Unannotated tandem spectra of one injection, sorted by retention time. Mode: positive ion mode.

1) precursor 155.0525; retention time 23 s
m_z = [68.0052,70.0212,71.0252,72.8935,80.0077,82.0237,83.0300,84.9989,98.0222,99.0535,110.0243,127.0532,153.0361,155.0523];
i = [3.6,100.0,4.0,7.3,3.8,62.6,5.5,20.6,7.2,12.6,4.8,42.7,4.4,76.6];

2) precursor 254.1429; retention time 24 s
m_z = [70.0214,98.0218,122.0625,125.0374,167.0906,194.1044,195.0887,196.0918,254.1426];
i = [3.9,11.0,3.3,23.7,34.8,4.9,100.0,8.7,5.9];

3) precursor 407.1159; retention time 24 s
m_z = [98.9375,116.9513,134.9651,152.9771,155.0520,195.0891,201.0477,211.0161,247.0421,253.0327,254.0374,271.0424,289.0551,290.0579];
i = [100.0,35.2,15.9,8.7,5.8,5.6,5.5,4.4,4.5,22.0,4.3,40.7,54.4,4.4];

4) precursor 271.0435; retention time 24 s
m_z = [84.0394,98.9372,109.0383,110.0340,116.9516,132.9257,134.9668,150.9403,195.0648,211.1210,226.9907,243.0243,245.0018,247.0409];
i = [9.2,100.0,9.4,13.2,32.1,10.7,19.5,8.7,8.1,13.9,18.3,11.3,28.1,9.4];

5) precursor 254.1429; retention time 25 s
m_z = [70.0211,98.0220,122.0624,125.0374,154.0449,167.0906,194.1044,195.0887,196.0924,197.1030,254.1421];
i = [4.5,13.2,4.3,27.1,3.4,35.4,4.4,100.0,7.1,3.1,5.5];

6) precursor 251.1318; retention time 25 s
m_z = [82.0110,83.0191,93.0057,95.0219,98.0221,110.0352,120.0465,125.0373,166.0332,167.0905,178.1078,195.0885,223.1337,251.1306];
i = [6.3,8.3,6.3,5.1,11.6,100.0,15.3,23.3,6.4,28.6,30.4,89.3,6.0,12.8];

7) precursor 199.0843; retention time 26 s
m_z = [70.0208,71.9082,72.8925,98.0217,98.9375,110.0356,116.9507,124.0801,132.9250,134.9644,142.9225,150.9395,153.0719,154.0443];
i = [28.4,6.7,6.9,4.8,100.0,9.0,40.1,7.1,31.9,22.4,7.4,25.2,23.7,14.2];

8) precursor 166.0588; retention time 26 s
m_z = [76.9962,79.0121,91.0147,93.0308,103.0170,104.0207,120.0465,121.0498];
i = [5.2,4.9,11.0,7.6,97.7,6.9,100.0,8.3];

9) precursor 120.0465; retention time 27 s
m_z = [64.9944,76.9962,80.9908,91.0145,92.0162,95.0103,103.0163,104.0199,105.0078,117.0251,118.0313,120.0480];
i = [16.1,27.0,10.9,82.8,10.1,17.6,100.0,30.3,14.2,6.5,16.4,5.3];

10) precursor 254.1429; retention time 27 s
m_z = [70.0210,98.0219,110.0359,122.0623,125.0375,167.0903,194.1045,195.0886,196.0921,197.1049,254.1428];
i = [4.1,14.3,3.2,4.2,24.2,34.5,5.4,100.0,10.1,5.1,6.9];

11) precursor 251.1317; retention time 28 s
m_z = [82.0112,83.0183,93.0058,98.0222,110.0354,111.0387,120.0465,125.0377,166.0343,167.0908,178.1075,195.0881,223.1332,251.1321];
i = [6.4,6.1,5.2,9.4,100.0,5.1,26.5,17.2,7.7,27.1,28.3,77.4,6.5,10.1];

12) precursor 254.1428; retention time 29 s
m_z = [70.0216,98.0225,110.0352,122.0617,125.0374,154.0443,167.0904,169.1060,194.1038,195.0883,196.0908,197.1035,254.1419];
i = [3.7,13.9,3.0,3.8,21.2,3.3,31.0,5.3,4.2,100.0,8.4,4.9,6.8];

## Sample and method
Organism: Paenibacillus
Mass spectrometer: impact HD
Study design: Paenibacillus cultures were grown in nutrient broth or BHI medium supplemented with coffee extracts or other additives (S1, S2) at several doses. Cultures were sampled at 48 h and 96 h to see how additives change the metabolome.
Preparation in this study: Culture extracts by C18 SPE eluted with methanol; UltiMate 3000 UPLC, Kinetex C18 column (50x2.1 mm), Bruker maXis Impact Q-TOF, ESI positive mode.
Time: 96 h
Material: bacterial culture extract
Medium: BHI
Treatment: coffee extract
Title: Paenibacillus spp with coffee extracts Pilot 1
